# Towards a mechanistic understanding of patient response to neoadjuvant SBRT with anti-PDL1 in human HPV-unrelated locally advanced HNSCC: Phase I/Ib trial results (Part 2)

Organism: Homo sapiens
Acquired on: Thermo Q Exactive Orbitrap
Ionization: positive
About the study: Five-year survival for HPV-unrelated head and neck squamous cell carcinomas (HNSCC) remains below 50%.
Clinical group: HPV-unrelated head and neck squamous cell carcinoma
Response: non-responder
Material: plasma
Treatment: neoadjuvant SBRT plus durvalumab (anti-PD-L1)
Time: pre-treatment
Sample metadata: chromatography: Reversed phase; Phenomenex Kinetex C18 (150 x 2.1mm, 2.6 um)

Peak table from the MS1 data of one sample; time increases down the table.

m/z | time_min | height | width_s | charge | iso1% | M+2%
114.016 | 0.81 | 3.9e4 | 3 | - | - | -
101.107 | 0.81 | 3.7e4 | 4 | - | - | -
182.014 | 0.81 | 3.7e4 | 9 | - | - | -
214.988 | 0.81 | 2.9e4 | 7 | - | - | -
75.063 | 0.81 | 2.0e5 | 9 | - | - | -
115.086 | 0.81 | 1.1e5 | 17 | - | - | -
89.071 | 0.81 | 8.5e4 | 9 | - | - | -
90.091 | 0.81 | 6.3e4 | 4 | - | - | -
98.096 | 0.81 | 6.2e4 | 10 | - | - | -
297.107 | 0.81 | 5.1e4 | 5 | - | - | -
879.283 | 0.81 | 4.1e4 | 3 | - | - | -
125.060 | 0.81 | 3.9e4 | 4 | - | - | -
162.034 | 0.81 | 3.7e4 | 8 | - | - | -
143.070 | 0.81 | 3.1e4 | 4 | - | - | -
342.015 | 0.82 | 3.3e5 | 19 | - | - | -
87.092 | 0.82 | 2.1e5 | 5 | - | - | -
369.041 | 0.82 | 1.5e5 | 10 | - | - | -
134.039 | 0.82 | 1.5e5 | 7 | - | - | -
145.097 | 0.82 | 1.4e5 | 11 | - | - | -
106.086 | 0.82 | 1.4e5 | 3 | - | - | -
131.533 | 0.82 | 1.1e5 | 4 | - | - | -
634.104 | 0.82 | 8.8e4 | 8 | - | - | -
736.077 | 0.82 | 7.8e4 | 5 | - | - | -
648.101 | 0.82 | 7.1e4 | 8 | - | - | -
934.197 | 0.82 | 7.0e4 | 5 | 1 | 63 | -
120.102 | 0.82 | 5.6e4 | 27 | - | - | -
651.089 | 0.82 | 5.4e4 | 7 | - | - | -
142.086 | 0.82 | 4.9e4 | 27 | - | - | -
112.519 | 0.82 | 4.8e4 | 8 | - | - | -
132.531 | 0.82 | 4.4e4 | 2 | - | - | -
127.087 | 0.82 | 4.0e4 | 4 | - | - | -
157.097 | 0.82 | 3.3e4 | 2 | - | - | -
641.108 | 0.82 | 3.3e5 | 7 | - | - | -
639.103 | 0.82 | 2.6e5 | 8 | 1 | 32 | -
354.011 | 0.82 | 1.8e5 | 13 | - | - | -
646.101 | 0.82 | 1.3e5 | 6 | - | - | -
164.136 | 0.82 | 8.9e4 | 59 | - | - | -
168.982 | 0.82 | 8.1e4 | 12 | - | - | -
299.105 | 0.82 | 7.4e4 | 10 | - | - | -
176.010 | 0.82 | 6.5e4 | 4 | - | - | -
921.196 | 0.82 | 6.2e4 | 7 | - | - | -
190.084 | 0.82 | 3.6e4 | 9 | - | - | -
580.094 | 0.82 | 3.3e4 | 3 | - | - | -
190.029 | 0.82 | 2.8e4 | 3 | - | - | -
280.162 | 0.83 | 1.1e5 | 64 | - | - | -
356.009 | 0.83 | 1.0e5 | 7 | - | - | -
112.021 | 0.83 | 4.0e4 | 2 | - | - | -
955.199 | 0.83 | 6.6e4 | 7 | - | - | -
429.022 | 0.83 | 3.9e4 | 3 | - | - | -
181.049 | 0.83 | 2.5e4 | 3 | - | - | -
134.081 | 0.84 | 2.8e4 | 5 | - | - | -
106.520 | 0.84 | 4.3e4 | 9 | - | - | -
220.051 | 0.84 | 2.8e4 | 21 | - | - | -
85.028 | 0.84 | 2.6e4 | 3 | - | - | -
255.232 | 0.85 | 6.4e4 | 4 | - | - | -
158.154 | 0.85 | 5.2e4 | 12 | - | - | -
357.008 | 0.85 | 5.1e4 | 5 | - | - | -
155.003 | 0.85 | 4.8e4 | 7 | - | - | -
922.197 | 0.85 | 3.4e4 | 2 | - | - | -
86.060 | 0.85 | 2.3e5 | 22 | - | - | -
629.105 | 0.85 | 2.3e5 | 12 | 1 | 37 | -
140.996 | 0.85 | 2.1e5 | 26 | - | - | -
302.020 | 0.85 | 1.9e5 | 31 | - | - | -
116.107 | 0.85 | 1.8e5 | 8 | - | - | -
143.930 | 0.85 | 8.5e4 | 16 | - | - | -
434.991 | 0.85 | 8.1e4 | 7 | - | - | -
236.956 | 0.85 | 7.9e4 | 8 | - | - | -
128.071 | 0.85 | 4.6e4 | 29 | - | - | -
179.093 | 0.85 | 4.6e4 | 6 | - | - | -
186.993 | 0.85 | 4.0e4 | 5 | - | - | -
195.137 | 0.85 | 3.2e4 | 3 | - | - | -
447.991 | 0.85 | 2.7e4 | 3 | - | - | -
369.351 | 0.86 | 8.2e4 | 6 | - | - | -
127.979 | 0.86 | 5.2e4 | 7 | - | - | -
177.087 | 0.87 | 3.4e5 | 16 | - | - | -
88.112 | 0.87 | 1.0e5 | 22 | - | - | -
134.117 | 0.87 | 9.1e4 | 6 | - | - | -
368.994 | 0.87 | 4.4e4 | 3 | - | - | -
406.030 | 0.87 | 3.9e4 | 5 | - | - | -
75.044 | 0.87 | 3.7e4 | 3 | - | - | -
125.096 | 0.87 | 3.6e4 | 6 | - | - | -
173.081 | 0.87 | 3.3e4 | 5 | - | - | -
114.055 | 0.87 | 1.7e5 | 6 | - | - | -
229.154 | 0.87 | 1.6e5 | 2 | - | - | -
104.053 | 0.87 | 1.3e5 | 1 | - | - | -
229.012 | 0.87 | 1.0e5 | 3 | - | - | -
148.043 | 0.87 | 9.1e4 | 2 | - | - | -
129.018 | 0.87 | 6.8e4 | 4 | - | - | -
236.074 | 0.87 | 6.0e4 | 11 | - | - | -
202.029 | 0.87 | 4.8e4 | 4 | - | - | -
339.037 | 0.87 | 4.2e4 | 6 | - | - | -
129.980 | 0.87 | 4.0e4 | 4 | - | - | -
202.118 | 0.87 | 3.9e4 | 2 | - | - | -
199.169 | 0.87 | 3.5e4 | 8 | - | - | -
289.981 | 0.87 | 3.5e4 | 4 | - | - | -
171.076 | 0.87 | 2.7e4 | 3 | - | - | -
148.097 | 0.88 | 2.4e5 | 3 | - | - | -
160.133 | 0.88 | 1.3e5 | 3 | - | - | -
193.034 | 0.88 | 1.0e5 | 3 | - | - | -
192.068 | 0.88 | 9.9e4 | 2 | - | - | -
